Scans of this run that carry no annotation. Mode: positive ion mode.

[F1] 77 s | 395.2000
tall, > 30 %: m/z 86.097,128.107,275.160
medium, 10–30 %: m/z 233.150
short, ≤ 10 %: m/z 85.028,120.066,162.076,164.107,215.139,229.155,230.139,257.150,311.158,359.180

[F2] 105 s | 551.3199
tall, > 30 %: m/z 213.123,310.176
medium, 10–30 %: m/z 116.071,126.055,195.113
short, ≤ 10 %: m/z 84.044,86.097,98.060,101.071,136.076,167.118,196.145,197.129,214.155,242.150,322.176,339.203,533.309

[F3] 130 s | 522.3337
tall, > 30 %: m/z 183.149,215.139,312.191,409.245
medium, 10–30 %: m/z 86.096,98.060,126.055,195.113,211.144,522.330
short, ≤ 10 %: m/z 120.081,167.118,213.123,242.150,295.142,308.196,343.165,486.222

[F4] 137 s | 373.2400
tall, > 30 %: m/z 86.096,242.150
medium, 10–30 %: m/z 131.118,225.123
short, ≤ 10 %: m/z 83.060,84.045,101.071,129.066,132.102,157.134,196.144,197.128,208.097,214.155,243.134,245.186,260.160,355.234

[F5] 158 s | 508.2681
tall, > 30 %: m/z 164.107,200.128,261.159,263.139,454.233
medium, 10–30 %: m/z 81.034,86.096,182.118,218.139,279.170,289.154,472.245
short, ≤ 10 %: m/z 98.060,166.123,307.164,341.150,359.159,376.224

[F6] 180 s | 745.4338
tall, > 30 %: m/z 86.097,207.077,229.155,237.087,320.160,350.171
medium, 10–30 %: m/z 179.082,209.092,219.076,255.098,273.107,342.240,357.215,386.193,433.245,463.255
short, ≤ 10 %: m/z 227.102,304.165

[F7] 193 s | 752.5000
tall, > 30 %: m/z 86.096,183.149,211.144,229.155,280.165,298.175,316.186,526.326
medium, 10–30 %: m/z 157.097,185.092,199.181,201.124,227.175,263.140,324.228,411.261,506.333,524.346

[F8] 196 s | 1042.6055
tall, > 30 %: m/z 86.096,183.149,207.077,211.145,219.076,229.154,237.087,273.109,298.176,316.186,320.160,350.171,463.255,526.325
medium, 10–30 %: m/z 185.092,209.093,255.098,304.165

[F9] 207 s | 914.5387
tall, > 30 %: m/z 86.097,183.149,211.144,263.138,560.310
medium, 10–30 %: m/z 157.097,185.092,242.150,298.175,350.171
short, ≤ 10 %: m/z 201.124,217.134,226.118,280.165,339.202,539.317,652.399,873.067

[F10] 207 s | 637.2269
tall, > 30 %: m/z 440.145,637.222
medium, 10–30 %: m/z 86.096
short, ≤ 10 %: m/z 109.929,120.081

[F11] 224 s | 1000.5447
tall, > 30 %: m/z 970.531,1000.546
medium, 10–30 %: m/z 420.188,755.475
short, ≤ 10 %: m/z 169.946,290.835,488.320

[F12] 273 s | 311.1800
tall, > 30 %: m/z 209.117,237.112
medium, 10–30 %: m/z 255.121,311.184
short, ≤ 10 %: m/z 83.049,91.054,95.086,97.101,111.044,111.080,141.091,142.986,153.055,191.106,212.160,275.200,293.176,293.208

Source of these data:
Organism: Zea mays, Bacillus subtilis
Acquired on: Q-Exactive
Preparation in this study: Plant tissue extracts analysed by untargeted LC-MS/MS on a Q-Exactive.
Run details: time: time point T2; material: seed
Study: Corn Time Laps II
